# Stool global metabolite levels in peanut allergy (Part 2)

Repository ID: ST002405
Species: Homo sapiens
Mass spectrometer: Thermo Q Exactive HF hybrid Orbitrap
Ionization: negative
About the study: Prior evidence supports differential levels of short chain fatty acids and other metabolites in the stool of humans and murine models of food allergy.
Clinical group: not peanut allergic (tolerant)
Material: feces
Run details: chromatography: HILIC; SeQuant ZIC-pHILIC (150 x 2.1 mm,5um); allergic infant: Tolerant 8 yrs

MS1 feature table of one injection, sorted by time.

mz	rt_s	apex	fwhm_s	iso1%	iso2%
270.062	674	5.3e4	19	-	-
276.109	674	4.6e4	18	-	-
274.105	674	4.6e4	13	-	-
95.013	674	4.3e4	15	-	-
257.067	676	3.0e5	18	21	-
188.092	676	1.9e5	14	-	-
368.120	676	1.7e5	16	-	-
367.105	676	1.3e5	19	-	-
269.067	676	1.1e5	16	-	-
219.087	676	7.1e4	16	-	-
167.034	676	7.0e4	19	-	-
95.979	676	6.5e4	18	-	-
89.008	676	5.9e4	14	-	-
275.114	676	5.9e4	10	-	-
245.028	676	5.3e4	13	-	-
239.077	676	5.1e4	13	-	-
197.056	676	4.4e4	15	-	-
206.066	677	2.3e5	15	-	-
260.078	677	1.7e5	22	-	-
326.109	677	1.4e5	14	-	-
244.046	677	1.3e5	20	-	-
115.039	677	7.9e4	19	-	-
243.018	677	7.7e4	16	-	-
92.047	677	7.4e4	11	-	-
211.082	677	7.1e4	14	-	-
198.041	677	6.7e4	10	-	-
183.029	677	5.9e4	9	-	-
247.082	677	5.9e4	28	-	-
153.016	677	5.7e4	18	-	-
88.025	678	3.1e5	10	-	-
128.034	678	1.9e5	7	-	-
211.036	678	1.0e5	12	-	-
225.061	678	6.5e4	8	-	-
198.040	678	5.3e4	14	-	-
410.130	678	4.6e4	10	-	-
226.039	680	1.9e5	28	-	-
141.016	680	1.3e5	15	-	-
239.067	680	1.1e5	9	-	-
257.126	680	1.0e5	14	-	-
288.120	680	9.0e4	30	-	-
